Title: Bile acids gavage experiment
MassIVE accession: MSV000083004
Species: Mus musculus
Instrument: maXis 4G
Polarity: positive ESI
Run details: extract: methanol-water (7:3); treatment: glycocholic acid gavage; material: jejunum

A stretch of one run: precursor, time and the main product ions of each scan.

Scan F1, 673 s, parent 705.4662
{"ms2": [[301.209, 6], [303.221, 2], [335.250, 3], [337.269, 4], [357.232, 2], [359.259, 2], [637.392, 4], [637.473, 100], [638.479, 40], [639.481, 11]]}

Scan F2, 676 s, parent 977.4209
{"ms2": [[158.963, 12], [226.949, 100], [335.116, 4], [335.180, 5], [337.154, 5], [347.148, 5], [349.066, 4], [362.921, 13], [734.570, 5]]}

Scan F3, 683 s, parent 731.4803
{"ms2": [[135.000, 13], [191.113, 6], [221.112, 9], [237.091, 7], [271.141, 10], [295.151, 11], [663.491, 100], [664.506, 31], [665.495, 16], [687.439, 7]]}

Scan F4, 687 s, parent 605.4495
{"ms2": [[101.057, 4], [123.041, 5], [137.056, 4], [139.075, 4], [203.062, 5], [259.099, 5], [437.243, 5], [603.296, 4], [603.503, 6], [605.447, 100]]}

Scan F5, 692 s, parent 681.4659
{"ms2": [[90.979, 11], [118.087, 4], [295.153, 5], [309.134, 4], [325.206, 4], [607.397, 5], [608.392, 6], [613.479, 100], [614.480, 32], [615.491, 14]]}

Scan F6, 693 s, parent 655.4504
{"ms2": [[123.044, 15], [181.080, 14], [193.087, 8], [237.107, 11], [249.127, 8], [253.127, 8], [311.145, 8], [473.288, 8], [587.469, 100], [588.467, 49]]}

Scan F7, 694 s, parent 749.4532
{"ms2": [[156.989, 9], [158.014, 7], [158.961, 14], [295.149, 11], [613.480, 100], [614.478, 54], [615.487, 10], [709.385, 65], [710.367, 21], [711.380, 15]]}

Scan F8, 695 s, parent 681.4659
{"ms2": [[90.977, 3], [153.052, 2], [299.188, 4], [325.210, 2], [355.168, 2], [613.477, 100], [614.483, 39], [615.481, 11]]}

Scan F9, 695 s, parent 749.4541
{"ms2": [[90.976, 4], [123.040, 4], [135.003, 7], [158.960, 5], [613.475, 100], [614.484, 20], [615.483, 19], [709.375, 32], [710.391, 13], [711.375, 10]]}

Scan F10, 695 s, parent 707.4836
{"ms2": [[90.976, 9], [123.039, 13], [139.036, 6], [177.087, 13], [193.085, 6], [197.081, 9], [209.080, 6], [639.489, 100], [640.493, 54], [641.500, 13]]}

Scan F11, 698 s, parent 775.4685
{"ms2": [[181.079, 8], [185.082, 6], [193.084, 6], [253.133, 5], [295.152, 4], [385.171, 5], [517.459, 4], [639.494, 100], [640.498, 44], [641.511, 15]]}

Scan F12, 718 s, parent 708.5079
{"ms2": [[495.263, 64], [496.268, 15], [551.326, 100], [552.330, 33], [607.389, 94], [608.391, 38], [639.492, 87], [640.499, 37], [663.455, 62], [664.458, 28]]}

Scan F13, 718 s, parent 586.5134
{"ms2": [[104.993, 6], [123.046, 8], [158.875, 5], [194.085, 6], [203.072, 6], [212.206, 7], [264.257, 6], [320.169, 6], [366.170, 6], [586.516, 100]]}

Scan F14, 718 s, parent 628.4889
{"ms2": [[106.956, 5], [124.117, 6], [234.126, 5], [237.084, 5], [269.144, 5], [277.172, 5], [560.274, 5], [560.500, 100], [561.503, 56], [562.498, 13]]}

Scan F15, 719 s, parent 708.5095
{"ms2": [[495.264, 63], [496.268, 17], [551.327, 85], [552.331, 34], [607.389, 100], [608.392, 40], [639.493, 48], [640.492, 17], [663.451, 72], [664.456, 30]]}

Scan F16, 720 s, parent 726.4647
{"ms2": [[685.433, 100], [686.435, 43], [687.442, 11]]}

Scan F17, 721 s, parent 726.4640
{"ms2": [[685.433, 100], [686.438, 50], [687.440, 11]]}

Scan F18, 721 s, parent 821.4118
{"ms2": [[157.084, 7], [158.961, 6], [216.921, 7], [252.097, 7], [586.529, 9], [639.485, 9], [685.355, 9], [685.434, 100], [686.435, 22], [687.445, 7]]}

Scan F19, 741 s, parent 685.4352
{"ms2": [[90.975, 10], [181.085, 6], [253.112, 6], [279.151, 6], [309.126, 6], [325.162, 6], [615.499, 85], [616.502, 24], [617.496, 6], [685.438, 100]]}

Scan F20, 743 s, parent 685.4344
{"ms2": [[142.939, 4], [175.028, 3], [259.058, 4], [267.116, 4], [409.230, 4], [615.495, 83], [616.499, 47], [616.579, 3], [617.506, 13], [685.433, 100]]}

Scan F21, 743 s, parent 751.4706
{"ms2": [[162.997, 12], [226.964, 9], [287.200, 7], [313.216, 8], [393.152, 9], [437.184, 7], [615.492, 100], [616.504, 24], [617.503, 10], [709.381, 9]]}

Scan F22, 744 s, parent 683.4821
{"ms2": [[90.974, 5], [197.081, 6], [325.204, 5], [327.222, 5], [496.266, 4], [607.383, 5], [615.496, 100], [616.499, 70], [617.504, 11], [618.502, 6]]}

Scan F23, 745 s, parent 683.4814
{"ms2": [[90.978, 4], [193.080, 3], [237.103, 3], [440.201, 2], [552.276, 2], [615.493, 100], [616.498, 39], [617.505, 11]]}

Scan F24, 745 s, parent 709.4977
{"ms2": [[237.102, 10], [326.210, 6], [495.267, 19], [551.331, 14], [607.379, 6], [607.403, 7], [608.381, 7], [641.510, 100], [642.511, 38], [663.448, 16]]}

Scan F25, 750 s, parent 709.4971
{"ms2": [[325.211, 5], [327.230, 4], [401.262, 3], [495.268, 2], [552.329, 3], [607.394, 3], [641.512, 100], [642.514, 41], [643.514, 13], [644.528, 2]]}

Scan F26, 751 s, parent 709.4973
{"ms2": [[90.979, 7], [311.146, 3], [641.510, 100], [642.512, 41], [643.518, 10], [644.503, 2]]}

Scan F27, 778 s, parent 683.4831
{"ms2": [[123.044, 14], [205.040, 7], [240.123, 7], [241.089, 7], [249.113, 10], [370.176, 7], [403.267, 7], [615.491, 100], [616.503, 25], [617.501, 13]]}

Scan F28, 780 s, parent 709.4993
{"ms2": [[409.230, 3], [495.267, 5], [551.332, 6], [607.389, 9], [608.388, 4], [641.511, 100], [642.509, 40], [643.519, 11], [663.462, 4], [664.474, 3]]}

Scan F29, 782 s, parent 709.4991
{"ms2": [[90.980, 5], [177.086, 5], [195.099, 5], [337.280, 9], [377.203, 6], [551.335, 8], [607.397, 9], [641.513, 100], [642.517, 41], [643.514, 13]]}

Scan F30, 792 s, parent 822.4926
{"ms2": [[131.065, 6], [148.004, 12], [184.071, 22], [202.995, 7], [456.185, 8], [520.269, 8], [542.254, 32], [543.248, 9], [690.274, 6], [822.491, 100]]}

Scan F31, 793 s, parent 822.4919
{"ms2": [[164.012, 6], [184.075, 17], [194.998, 6], [216.061, 10], [408.247, 5], [520.266, 7], [542.253, 23], [763.520, 5], [820.460, 9], [822.483, 100]]}

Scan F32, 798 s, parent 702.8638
{"ms2": [[158.964, 17], [184.074, 19], [195.103, 3], [200.950, 5], [226.950, 100], [227.955, 7], [294.943, 2], [362.925, 18], [430.918, 7], [497.267, 3]]}

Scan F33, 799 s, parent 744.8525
{"ms2": [[158.964, 25], [200.952, 100], [226.952, 37], [270.978, 6], [310.922, 7], [336.923, 73], [404.912, 15], [472.888, 7], [481.226, 6], [741.552, 6]]}

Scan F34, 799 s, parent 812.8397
{"ms2": [[146.981, 33], [184.073, 100], [200.953, 34], [226.950, 61], [336.925, 55], [404.915, 29], [627.529, 20], [750.500, 18], [751.529, 17], [810.600, 22]]}

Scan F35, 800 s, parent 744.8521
{"ms2": [[90.972, 10], [135.005, 12], [158.962, 8], [172.099, 8], [184.075, 14], [200.953, 100], [226.949, 46], [336.926, 80], [337.931, 7], [404.906, 19]]}
